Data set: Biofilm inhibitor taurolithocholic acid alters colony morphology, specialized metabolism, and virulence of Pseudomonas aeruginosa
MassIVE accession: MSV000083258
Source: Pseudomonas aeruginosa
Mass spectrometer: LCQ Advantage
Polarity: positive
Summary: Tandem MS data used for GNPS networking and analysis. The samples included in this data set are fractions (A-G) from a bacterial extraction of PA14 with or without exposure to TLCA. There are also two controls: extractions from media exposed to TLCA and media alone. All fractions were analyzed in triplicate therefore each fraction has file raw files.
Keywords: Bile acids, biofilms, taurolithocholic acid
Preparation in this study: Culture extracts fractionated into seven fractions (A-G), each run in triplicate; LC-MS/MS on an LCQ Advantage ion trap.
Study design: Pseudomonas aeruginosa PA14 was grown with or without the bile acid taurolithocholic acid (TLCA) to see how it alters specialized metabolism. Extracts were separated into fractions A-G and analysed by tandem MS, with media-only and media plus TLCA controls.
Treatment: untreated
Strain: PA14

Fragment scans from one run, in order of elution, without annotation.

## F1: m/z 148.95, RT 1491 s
85.92/6
93.19/14
106.50/11
116.53/28
129.92/9
130.74/2
134.46/27
148.81/100

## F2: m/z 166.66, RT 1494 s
134.69/17
148.80/100
152.10/5
152.76/17
166.71/16

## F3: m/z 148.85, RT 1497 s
61.79/5
89.71/4
115.88/5
116.58/81
130.61/4
134.39/43
148.92/100

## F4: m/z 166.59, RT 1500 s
106.65/15
124.74/6
134.74/15
138.95/7
148.75/100
151.71/5
162.89/7
166.88/32

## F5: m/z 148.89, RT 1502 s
44.36/5
58.81/4
105.68/2
116.55/63
118.59/3
130.52/3
134.34/35
148.87/100

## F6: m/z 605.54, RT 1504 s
313.74/5
369.49/10
417.99/5
425.77/25
437.14/6
440.82/4
482.80/4
483.95/3
492.96/41
493.62/6
549.14/100
594.94/26
595.88/8
605.15/16

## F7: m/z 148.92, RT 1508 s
107.11/3
116.48/71
134.28/19
148.75/100

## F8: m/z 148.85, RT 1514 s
92.53/5
116.51/61
120.30/5
132.78/4
133.96/5
134.65/11
148.85/100

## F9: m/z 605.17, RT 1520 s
257.94/7
304.33/3
312.17/20
362.43/5
368.81/6
369.84/14
370.68/10
409.94/13
418.19/9
424.71/14
425.56/43
436.82/14
461.11/3
478.53/6
483.02/14
492.97/94
549.18/100
595.04/62
596.14/5

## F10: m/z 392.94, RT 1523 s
148.96/96
149.95/34
150.85/10
166.69/68
167.74/26
168.74/5
180.94/3
260.49/25
261.44/29
278.53/55
279.73/100
280.63/18

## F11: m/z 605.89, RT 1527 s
313.34/6
320.30/5
362.41/6
369.61/4
370.29/11
381.08/4
424.81/6
425.73/21
493.08/39
538.40/3
549.08/100
549.69/45
594.98/15
595.86/6
597.13/5

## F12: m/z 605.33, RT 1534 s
307.24/4
362.29/21
369.48/30
370.99/3
385.22/13
402.40/3
410.03/11
423.83/8
425.37/27
426.02/14
436.88/9
441.23/10
478.33/9
483.00/7
484.18/9
493.10/100
513.33/3
531.44/6
549.20/100
594.15/6
594.97/74
595.90/13

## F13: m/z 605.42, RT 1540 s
278.49/5
306.43/5
329.52/4
363.00/6
369.59/19
370.45/5
410.15/8
417.56/3
418.35/8
425.38/24
426.07/10
437.14/3
478.48/4
482.59/4
483.86/6
492.97/57
549.20/100
568.17/3
594.16/4
595.01/67
595.92/6

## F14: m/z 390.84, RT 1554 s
112.44/5
148.88/100
162.88/5
166.66/57
180.73/3
260.32/19
278.64/74

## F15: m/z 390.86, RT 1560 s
112.53/5
148.90/100
149.55/3
162.94/4
166.68/58
180.63/5
260.24/16
278.67/72

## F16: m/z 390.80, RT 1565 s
148.93/100
162.85/4
165.83/3
166.68/47
180.51/6
260.40/15
278.64/72

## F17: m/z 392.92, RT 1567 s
112.52/6
113.36/4
148.91/99
149.89/61
150.84/4
162.80/6
166.69/50
167.67/26
168.63/6
180.59/4
259.93/17
260.60/16
261.49/37
278.74/47
279.73/100
280.69/8

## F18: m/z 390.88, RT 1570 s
112.57/4
120.84/3
148.90/100
162.87/5
166.68/47
180.62/5
259.88/3
260.49/19
278.66/74

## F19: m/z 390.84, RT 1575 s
112.37/5
148.88/100
162.96/3
166.06/4
166.71/56
180.70/4
260.17/16
277.90/4
278.66/83

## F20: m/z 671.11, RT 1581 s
344.47/30
474.89/65
484.32/96
491.39/61
505.17/69
506.19/92
507.09/65
532.64/21
596.49/24
605.67/100
636.36/39
639.02/19
640.01/42
671.14/38

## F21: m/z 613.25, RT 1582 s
241.17/41
271.77/53
278.77/34
320.71/42
324.98/31
355.83/78
357.95/35
390.67/56
417.74/61
418.80/26
432.18/26
436.84/35
453.33/25
461.90/34
477.10/71
498.81/57
530.00/37
574.79/100
575.41/54
576.12/67
610.65/38
613.37/91

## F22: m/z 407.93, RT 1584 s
128.03/57
166.55/27
202.48/9
214.46/10
278.52/30
280.59/16
294.64/30
366.60/30
375.21/5
398.93/100

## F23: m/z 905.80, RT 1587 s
266.52/4
284.55/7
298.64/4
312.59/9
325.02/19
340.73/3
342.28/11
354.76/42
356.69/9
358.44/48
370.84/3
372.45/12
386.28/23
428.11/5
428.77/100
460.48/13
502.94/8
576.61/5
904.10/3

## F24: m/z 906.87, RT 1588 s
284.52/4
298.47/4
324.95/6
340.81/6
342.23/4
354.78/34
355.84/10
358.35/35
372.47/15
373.37/3
386.38/4
428.75/100
429.73/19
460.28/4
502.62/3

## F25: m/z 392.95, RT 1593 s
112.47/5
113.48/6
148.91/91
149.94/42
150.82/4
164.06/3
166.67/37
167.67/28
180.32/5
181.29/3
257.50/4
259.93/10
260.70/9
261.42/13
278.08/5
278.80/33
279.72/100
280.74/18

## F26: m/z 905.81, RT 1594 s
284.54/14
298.54/23
312.69/3
325.04/7
354.85/41
356.52/8
357.67/4
358.36/42
368.83/4
371.88/8
372.52/10
384.15/5
386.37/9
428.70/100
460.28/7
532.95/4
793.93/4
904.29/8

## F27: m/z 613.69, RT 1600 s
193.31/12
265.69/12
286.65/15
305.73/8
321.31/20
356.00/8
361.82/11
385.77/13
386.54/9
390.92/13
418.32/16
432.05/17
433.30/17
462.72/14
498.51/29
500.84/9
508.79/10
544.05/19
575.01/100
575.87/20
610.77/14
613.68/8

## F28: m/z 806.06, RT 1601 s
412.86/24
414.00/100
414.72/65
735.93/5
756.57/5
760.30/7
769.07/4
806.01/16

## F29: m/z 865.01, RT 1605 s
334.64/20
348.02/7
352.28/11
357.25/4
362.62/4
366.63/10
380.33/9
394.40/4
474.10/4
474.87/67
490.38/13
491.07/10
492.00/41
492.71/6
499.44/3
504.26/6
505.25/26
506.31/100
707.11/4
733.34/3
865.12/11

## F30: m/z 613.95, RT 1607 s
219.09/32
250.71/20
265.67/29
321.82/71
322.51/21
376.56/40
377.51/28
386.57/19
417.86/19
427.15/27
431.33/23
433.62/21
462.84/27
476.92/59
477.68/23
498.94/49
499.67/18
530.05/27
568.84/47
574.74/100
575.44/29
610.82/39

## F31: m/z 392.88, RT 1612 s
148.91/100
149.93/52
166.65/48
167.75/26
180.61/10
181.56/7
260.44/15
261.48/26
278.65/53
279.72/74
280.79/6

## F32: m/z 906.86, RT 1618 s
284.70/4
298.48/9
325.01/7
340.85/5
342.33/7
354.80/33
355.70/6
356.88/7
358.37/42
359.64/6
370.90/3
372.43/10
386.62/4
428.71/100
429.69/19
460.51/9
502.66/8

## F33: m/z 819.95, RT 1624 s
336.58/20
413.10/17
429.03/27
430.84/100
520.26/35
624.07/40
663.82/37
689.67/32
708.04/58
737.97/78
775.23/33
789.72/15
802.83/36

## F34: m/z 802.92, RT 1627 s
559.36/23
608.94/15
609.54/5
689.15/27
690.54/49
719.26/22
766.37/71
803.14/100

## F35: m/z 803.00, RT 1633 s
308.71/53
401.05/39
412.64/27
608.62/42
689.40/52
729.49/100
766.10/25
802.76/6

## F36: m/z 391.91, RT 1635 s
112.39/6
148.89/100
149.99/4
162.90/3
166.67/46
180.65/5
258.85/3
259.69/4
260.35/40
278.00/9
278.70/97

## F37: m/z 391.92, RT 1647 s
112.58/7
148.90/100
162.90/7
166.70/44
180.58/4
260.34/30
278.66/93
279.69/3

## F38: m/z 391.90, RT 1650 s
112.52/6
148.89/100
149.81/4
162.92/4
166.69/50
180.66/4
259.68/4
260.44/37
277.81/8
278.68/89
279.64/5

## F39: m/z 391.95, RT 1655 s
112.39/4
148.89/97
162.98/7
166.65/47
180.67/4
260.34/44
278.64/100

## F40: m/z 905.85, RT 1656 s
284.58/7
298.60/7
312.49/5
325.09/9
340.80/13
342.26/7
354.78/34
358.40/35
372.41/8
428.10/5
428.71/100
502.49/5
888.34/3
906.25/4

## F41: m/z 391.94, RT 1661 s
112.59/3
148.91/100
162.87/3
166.64/52
180.57/6
260.38/44
277.90/5
278.65/94

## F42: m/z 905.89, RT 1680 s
284.68/3
298.35/16
312.62/4
324.97/19
342.25/8
354.75/28
356.58/4
358.34/53
372.54/11
386.25/4
400.78/3
415.06/3
428.74/100
460.36/5
905.77/3

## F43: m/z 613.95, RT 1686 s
304.84/17
321.43/54
361.73/40
377.09/39
386.62/54
417.97/57
419.11/15
433.05/25
434.09/22
462.77/49
476.70/35
480.42/33
494.38/17
498.73/95
530.23/14
556.87/17
568.86/24
575.02/97
576.02/19
577.08/16
605.27/16
610.90/100

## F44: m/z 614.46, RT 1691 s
306.13/45
329.57/32
362.27/29
368.72/27
377.39/26
378.48/31
386.48/26
390.65/30
418.28/54
433.90/64
456.80/58
477.14/42
494.05/33
498.70/62
499.63/32
502.09/25
558.09/28
569.00/100
569.79/27
574.90/69
575.94/77
610.78/48

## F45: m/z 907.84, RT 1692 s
284.57/12
298.46/10
299.53/9
325.03/6
340.74/5
342.66/5
354.79/36
355.79/25
356.71/11
358.31/44
359.37/26
360.40/8
372.42/15
373.40/9
386.00/5
428.72/95
429.79/100
430.71/19
459.58/9
460.58/4
502.77/6
651.55/4

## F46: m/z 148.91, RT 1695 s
112.65/4
116.37/28
117.91/7
131.44/2
148.88/100

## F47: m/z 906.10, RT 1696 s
298.46/8
325.05/10
340.98/8
344.63/3
354.78/24
356.33/11
357.70/17
358.47/38
372.35/10
428.07/4
428.76/100
502.77/3
576.73/3
884.15/5
906.09/4

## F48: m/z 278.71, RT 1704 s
148.75/98
166.75/61
203.73/38
204.47/100
216.53/5
222.58/16
226.60/20
233.06/9
242.97/5
247.70/6
250.56/35
260.56/28
261.63/9
279.09/5

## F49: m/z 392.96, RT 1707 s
112.63/4
113.59/5
148.93/100
149.95/47
150.97/5
166.65/39
167.74/24
259.76/3
260.52/33
261.46/23
278.65/61
279.68/78
280.71/13
361.61/3

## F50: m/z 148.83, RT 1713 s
57.74/4
88.89/2
89.98/10
116.55/5
129.77/7
148.80/100

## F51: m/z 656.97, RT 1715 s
312.72/21
339.16/9
346.31/12
382.88/9
448.43/5
535.95/9
549.32/12
606.97/8
657.22/100

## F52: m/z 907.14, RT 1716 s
298.48/8
324.86/7
326.33/4
340.85/7
342.58/6
354.74/42
355.91/8
357.82/6
358.52/38
359.56/9
368.58/3
372.34/4
428.78/100
429.75/17
502.70/4
503.73/6
888.44/4
905.52/13

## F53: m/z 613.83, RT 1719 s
265.59/15
305.95/21
314.23/13
321.34/17
361.73/32
368.30/36
386.35/15
390.65/23
418.11/53
419.05/13
436.84/13
462.89/82
463.94/21
498.36/63
499.35/36
567.93/17
568.78/13
575.13/100
576.09/24
596.31/15
610.88/56
611.49/17

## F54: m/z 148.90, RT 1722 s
93.67/5
103.00/2
116.57/23
121.02/9
131.12/6
133.96/2
134.63/6
146.90/6
148.88/100

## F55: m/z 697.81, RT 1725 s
220.55/52
224.89/100
238.73/42
279.61/57
294.50/38
297.91/36
428.77/17
429.82/77
434.07/23
442.40/78
461.96/93
467.95/80
479.56/50
502.85/85
652.40/22
679.92/81

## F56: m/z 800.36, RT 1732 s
342.02/69
358.95/36
384.13/52
447.96/30
604.93/48
628.82/44
695.70/42
703.25/100
730.18/8
781.61/38
800.01/85

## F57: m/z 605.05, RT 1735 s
290.90/4
305.79/7
306.46/5
362.49/5
369.63/5
410.15/6
412.05/3
414.22/3
417.97/20
425.86/3
482.86/14
493.00/100
549.02/78
592.36/4
594.92/78
597.13/7

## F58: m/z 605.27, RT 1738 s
278.91/5
306.16/8
353.86/6
361.96/4
362.62/12
370.73/6
390.84/5
402.42/8
410.01/32
417.04/7
418.40/12
424.43/5
425.82/14
436.99/4
482.86/10
492.94/65
493.61/15
549.10/100
550.34/4
594.91/72
596.00/14
605.56/9

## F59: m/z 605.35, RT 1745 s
306.27/12
354.04/8
362.43/15
369.68/4
381.20/6
410.04/25
417.43/10
418.31/14
419.08/4
425.73/6
482.71/14
483.83/5
493.06/89
549.07/100
549.69/13
594.95/57
595.98/20
605.33/5

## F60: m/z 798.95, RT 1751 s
565.18/29
780.91/70
783.49/16
798.72/100
